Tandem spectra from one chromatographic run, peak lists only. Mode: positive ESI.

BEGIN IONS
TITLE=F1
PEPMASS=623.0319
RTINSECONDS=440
623.0314 100
540.0043 85
477.9855 31
475.9886 23
558.0187 23
455.9823 20
393.9615 15
413.9704 12
331.9413 9
289.9318 9
541.0096 8
415.9670 8
351.9536 7
457.9763 6
END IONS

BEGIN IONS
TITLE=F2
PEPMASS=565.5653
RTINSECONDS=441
310.3003 100
282.2665 91
309.3156 26
299.2939 25
311.3039 23
283.2708 22
327.3279 22
281.2826 15
565.5583 8
300.2985 6
328.3307 6
312.3128 3
329.3311 2
563.3647 2
END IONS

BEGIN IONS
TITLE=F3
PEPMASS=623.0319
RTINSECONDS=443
623.0324 100
540.0040 82
477.9858 26
558.0151 23
393.9626 16
475.9860 15
455.9859 12
413.9733 11
415.9688 10
351.9517 8
331.9452 6
457.9788 5
290.9175 5
287.9350 4
END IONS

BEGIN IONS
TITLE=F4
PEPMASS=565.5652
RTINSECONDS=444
310.2997 100
282.2669 97
299.2948 25
327.3254 23
281.2809 21
283.2701 21
309.3155 19
311.3043 18
565.5651 8
328.3347 4
300.2943 4
312.3065 4
284.2753 3
563.3696 1
END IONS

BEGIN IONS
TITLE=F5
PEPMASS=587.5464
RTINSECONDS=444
587.5463 100
585.4772 2
80.9211 1
END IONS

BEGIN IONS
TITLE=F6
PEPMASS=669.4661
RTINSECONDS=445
669.4668 100
622.0278 6
173.1346 5
667.3276 3
575.5055 3
573.4814 2
367.1681 2
117.0655 2
667.5583 2
214.1425 2
369.2667 2
END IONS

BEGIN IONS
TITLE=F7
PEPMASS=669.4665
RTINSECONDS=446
669.4673 100
573.4761 9
666.4501 6
622.0306 6
80.9207 5
END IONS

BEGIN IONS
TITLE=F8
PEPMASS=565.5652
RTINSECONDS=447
310.2997 100
282.2664 92
299.2933 27
327.3257 26
311.3017 21
283.2714 20
309.3157 20
281.2834 12
565.5648 9
328.3258 6
300.2978 5
123.0934 3
312.3067 2
326.3325 2
END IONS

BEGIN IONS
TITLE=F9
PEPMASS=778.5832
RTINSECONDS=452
778.5842 100
776.6215 1
359.0226 1
775.4958 1
623.5297 1
740.4142 1
END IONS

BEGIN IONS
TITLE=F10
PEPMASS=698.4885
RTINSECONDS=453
698.4866 100
599.5046 15
600.4968 6
601.5105 6
598.4858 4
289.2196 3
695.3994 3
429.2785 2
END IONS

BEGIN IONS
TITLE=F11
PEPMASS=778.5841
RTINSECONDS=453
778.5836 100
END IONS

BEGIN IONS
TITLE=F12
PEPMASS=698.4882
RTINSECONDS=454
698.4915 100
599.4995 12
600.5090 6
597.4876 5
263.2241 4
173.1351 4
696.4816 4
575.5040 3
695.4462 3
601.5091 3
81.0400 3
243.1897 3
402.1076 3
598.4851 3
END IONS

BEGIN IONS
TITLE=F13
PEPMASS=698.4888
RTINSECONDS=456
698.4855 100
599.4974 33
600.5111 9
318.2835 8
597.4976 8
575.4966 8
120.9403 7
601.5148 7
321.1573 6
397.1685 6
576.4998 5
251.1145 5
END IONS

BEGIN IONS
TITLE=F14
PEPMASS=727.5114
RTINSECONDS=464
727.5114 100
685.4385 44
686.4509 14
687.4472 5
648.4159 5
END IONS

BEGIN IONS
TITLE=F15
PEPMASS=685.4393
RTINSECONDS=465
685.4364 100
683.5040 5
683.4412 5
END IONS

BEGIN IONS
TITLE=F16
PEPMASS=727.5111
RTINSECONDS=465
727.5100 100
685.4338 44
686.4368 29
173.1337 10
669.4072 8
123.0587 6
670.5778 6
725.4069 5
END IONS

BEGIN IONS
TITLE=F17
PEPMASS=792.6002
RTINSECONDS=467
792.5997 100
612.5385 1
376.3154 1
END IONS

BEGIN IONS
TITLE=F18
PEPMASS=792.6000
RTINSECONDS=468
792.5996 100
END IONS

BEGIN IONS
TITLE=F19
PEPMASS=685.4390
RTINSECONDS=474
685.4367 100
683.4362 6
682.4218 5
235.1197 5
END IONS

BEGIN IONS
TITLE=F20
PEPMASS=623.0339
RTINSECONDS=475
623.0303 100
540.0044 75
477.9870 29
558.0177 28
475.9897 27
455.9855 18
413.9736 14
289.9301 14
541.0047 14
393.9630 13
621.4167 13
351.9492 11
331.9429 11
415.9661 11
END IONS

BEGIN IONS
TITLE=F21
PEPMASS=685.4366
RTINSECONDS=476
685.4418 100
683.4376 5
683.6262 5
683.6630 4
END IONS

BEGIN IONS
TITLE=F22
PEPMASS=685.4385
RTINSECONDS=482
685.4360 100
683.4479 6
123.0182 5
END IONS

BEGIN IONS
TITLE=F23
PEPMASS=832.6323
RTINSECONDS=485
832.6326 100
829.7095 1
587.5601 1
829.0484 1
804.5790 1
276.2615 1
END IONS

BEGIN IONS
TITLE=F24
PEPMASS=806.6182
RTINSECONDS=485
806.6168 100
248.2239 15
612.5702 4
478.4193 4
614.5979 2
262.2437 2
792.6347 2
630.5787 2
382.3625 2
613.5835 2
249.2335 1
231.1931 1
245.2113 1
368.3534 1
END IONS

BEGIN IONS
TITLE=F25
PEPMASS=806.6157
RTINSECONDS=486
806.6164 100
248.2217 7
612.5661 6
792.6433 2
266.2334 2
630.5690 2
382.3601 2
613.6006 1
END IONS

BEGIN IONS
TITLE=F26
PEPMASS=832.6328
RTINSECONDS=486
832.6318 100
END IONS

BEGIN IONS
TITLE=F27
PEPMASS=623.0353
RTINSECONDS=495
623.0356 100
540.0038 95
558.0172 35
477.9845 23
415.9660 18
455.9854 13
413.9649 13
393.9708 13
248.9718 12
621.4249 11
475.9879 10
331.9419 8
289.9236 7
541.0121 7
END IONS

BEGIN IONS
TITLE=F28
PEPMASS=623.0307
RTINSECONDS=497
623.0353 100
540.0041 73
477.9850 36
393.9597 18
558.0159 17
455.9816 12
621.4180 11
475.9900 9
415.9707 9
621.3805 9
413.9687 8
237.0965 7
478.9722 6
311.9303 6
END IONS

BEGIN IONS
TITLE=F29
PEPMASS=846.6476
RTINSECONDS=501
846.6494 100
END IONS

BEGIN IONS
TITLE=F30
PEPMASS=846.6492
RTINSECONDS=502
846.6476 100
482.3020 1
262.2402 1
618.5811 1
END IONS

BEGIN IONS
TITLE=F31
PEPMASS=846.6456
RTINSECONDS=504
846.6464 100
END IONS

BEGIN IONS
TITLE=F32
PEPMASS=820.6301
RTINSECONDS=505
820.6299 100
262.2395 4
626.5785 3
818.6771 2
END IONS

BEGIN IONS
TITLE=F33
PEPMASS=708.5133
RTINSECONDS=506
551.3270 100
607.3901 83
663.4539 74
495.2620 73
608.3926 37
552.3309 35
664.4567 33
496.2681 23
439.1971 11
665.4626 8
553.3362 8
609.4029 7
497.2689 4
440.1978 3
END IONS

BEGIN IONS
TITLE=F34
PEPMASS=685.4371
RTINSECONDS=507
685.4374 100
685.3130 1
END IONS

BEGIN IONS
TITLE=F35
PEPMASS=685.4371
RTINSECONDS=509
685.4373 100
END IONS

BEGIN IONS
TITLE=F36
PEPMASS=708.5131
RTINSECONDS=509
607.3913 100
551.3264 97
495.2626 83
663.4549 78
608.3944 47
552.3287 39
664.4608 38
496.2674 28
439.1975 15
609.3979 11
665.4604 8
553.3359 7
440.2016 4
383.1374 3
END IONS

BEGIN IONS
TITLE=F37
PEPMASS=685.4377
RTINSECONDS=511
685.4376 100
END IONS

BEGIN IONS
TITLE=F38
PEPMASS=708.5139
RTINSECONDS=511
551.3273 100
607.3912 99
495.2628 82
663.4547 75
608.3950 40
552.3304 38
664.4581 35
496.2671 28
439.1992 12
609.3974 9
553.3358 7
665.4617 7
497.2676 5
440.2006 3
END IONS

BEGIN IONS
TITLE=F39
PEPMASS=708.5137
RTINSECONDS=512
607.3911 100
551.3274 100
495.2629 99
663.4535 79
608.3940 46
552.3310 40
664.4568 36
496.2656 30
439.2004 15
609.3984 9
553.3354 8
665.4589 8
497.2693 6
440.2016 5
END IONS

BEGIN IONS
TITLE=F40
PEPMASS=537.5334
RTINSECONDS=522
282.2672 100
299.2956 21
283.2702 20
281.2843 15
300.2944 5
537.5361 4
284.2697 3
535.3293 1
254.2354 1
535.2259 1
END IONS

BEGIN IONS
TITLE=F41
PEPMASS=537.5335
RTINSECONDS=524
282.2673 100
299.2954 22
283.2705 20
281.2854 15
537.5372 4
300.2979 2
264.2529 2
535.3636 1
END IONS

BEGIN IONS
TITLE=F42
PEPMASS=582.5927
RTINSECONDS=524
282.2666 100
299.2942 55
281.2820 22
300.2951 20
283.2677 17
537.5403 15
538.5427 9
195.0875 4
310.2963 3
323.1380 2
END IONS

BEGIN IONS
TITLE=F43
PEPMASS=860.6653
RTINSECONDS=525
860.6642 100
END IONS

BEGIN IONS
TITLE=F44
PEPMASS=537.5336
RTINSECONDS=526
282.2679 100
299.2948 28
281.2822 23
283.2713 19
300.3026 5
537.5316 4
499.2697 4
221.0992 3
115.0511 2
181.0625 2
365.1680 2
405.2148 2
END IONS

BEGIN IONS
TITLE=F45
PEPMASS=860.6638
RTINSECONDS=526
860.6624 100
END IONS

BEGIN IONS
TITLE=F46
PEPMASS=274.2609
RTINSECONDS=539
274.2617 100
256.2475 15
254.2307 11
106.0602 10
257.2538 7
END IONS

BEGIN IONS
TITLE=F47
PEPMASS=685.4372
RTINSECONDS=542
685.4362 100
683.6239 3
END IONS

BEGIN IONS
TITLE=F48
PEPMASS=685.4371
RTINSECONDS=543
685.4398 100
226.9357 3
216.9027 3
683.6236 3
307.1362 3
END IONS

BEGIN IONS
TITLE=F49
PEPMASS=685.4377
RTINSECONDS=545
685.4376 100
226.9372 4
99.0170 3
END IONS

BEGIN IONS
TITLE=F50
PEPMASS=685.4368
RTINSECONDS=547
685.4387 100
683.3270 6
181.0688 4
END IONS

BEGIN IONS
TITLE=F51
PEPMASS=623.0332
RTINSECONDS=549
623.0311 100
540.0025 71
477.9879 22
558.0117 20
475.9862 20
393.9643 13
413.9691 12
415.9684 11
541.0084 9
331.9436 9
351.9537 8
621.4075 7
455.9815 7
373.9541 5
END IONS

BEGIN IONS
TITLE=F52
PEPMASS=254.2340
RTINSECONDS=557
212.2211 100
254.2348 27
83.0578 16
213.2251 13
210.2052 10
184.8679 9
128.1213 8
86.0720 6
156.1568 6
END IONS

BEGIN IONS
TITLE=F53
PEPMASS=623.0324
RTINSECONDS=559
623.0308 100
540.0031 75
477.9862 34
558.0156 28
393.9637 13
475.9926 13
455.9843 12
415.9643 11
413.9714 9
541.0097 9
331.9448 5
478.9845 5
351.9486 4
373.9570 4
END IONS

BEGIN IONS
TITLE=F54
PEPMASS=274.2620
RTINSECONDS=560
274.2607 100
256.2493 20
88.0482 11
230.2324 8
106.0622 7
148.0668 6
91.0296 5
END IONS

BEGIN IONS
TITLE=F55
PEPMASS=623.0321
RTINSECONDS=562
623.0308 100
540.0044 76
477.9846 20
558.0143 19
475.9912 16
393.9640 15
415.9641 12
455.9824 11
413.9703 9
541.0097 7
331.9443 6
457.9762 6
290.9164 5
351.9546 4
END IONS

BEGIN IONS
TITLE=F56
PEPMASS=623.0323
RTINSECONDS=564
623.0317 100
540.0042 82
477.9841 35
558.0133 29
475.9879 20
393.9627 16
455.9837 16
331.9431 13
415.9628 12
413.9699 9
541.0061 9
457.9793 7
289.9286 6
351.9522 6
END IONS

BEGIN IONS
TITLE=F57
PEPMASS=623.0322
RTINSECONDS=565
623.0319 100
540.0046 84
477.9846 37
558.0159 25
393.9633 22
455.9819 20
475.9902 20
415.9646 12
541.0074 11
413.9690 11
331.9449 9
351.9510 8
269.9261 5
289.9334 5
END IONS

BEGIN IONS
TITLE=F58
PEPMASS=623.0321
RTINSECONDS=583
623.0318 100
540.0034 79
477.9843 33
558.0155 27
393.9626 16
475.9894 16
455.9818 15
413.9701 12
331.9444 10
541.0046 10
415.9646 10
395.9604 7
351.9503 6
289.9290 5
END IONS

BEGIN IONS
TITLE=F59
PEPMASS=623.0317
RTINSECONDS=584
623.0311 100
540.0038 73
477.9866 28
558.0137 21
475.9898 17
455.9814 14
393.9637 14
413.9716 11
415.9654 10
541.0035 8
331.9434 7
351.9536 6
457.9782 6
289.9305 4
END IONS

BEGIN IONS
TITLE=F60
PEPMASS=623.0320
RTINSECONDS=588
623.0318 100
540.0046 71
477.9854 26
558.0148 22
393.9634 15
475.9897 14
455.9840 13
413.9727 12
415.9657 9
541.0057 7
331.9442 6
351.9481 6
289.9325 4
457.9816 4
END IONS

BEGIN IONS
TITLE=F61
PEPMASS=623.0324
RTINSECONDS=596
623.0320 100
540.0042 86
477.9860 34
558.0150 29
475.9902 22
393.9636 21
455.9835 18
415.9670 13
413.9700 11
331.9436 10
541.0060 10
351.9516 8
457.9790 6
289.9323 5
END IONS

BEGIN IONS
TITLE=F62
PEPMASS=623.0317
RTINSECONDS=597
623.0319 100
540.0038 78
477.9852 34
558.0146 28
475.9893 20
393.9629 19
455.9819 14
415.9664 12
413.9707 11
351.9494 9
541.0049 9
331.9425 7
289.9309 5
457.9794 5
END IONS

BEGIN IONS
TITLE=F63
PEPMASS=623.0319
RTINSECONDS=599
623.0311 100
540.0034 75
477.9846 30
558.0168 25
475.9898 18
455.9835 15
393.9662 15
413.9697 11
415.9668 11
541.0062 10
331.9443 9
351.9502 6
333.9376 5
457.9824 5
END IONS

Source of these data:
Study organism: Several mushrooms species
Acquired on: impact HD
Sample: setting: wild collected, mushroom festival, rural; extract: methanol; material: mushroom fruiting body tissue
Study: Mount Pisgah Mushrooms 2019 Samples
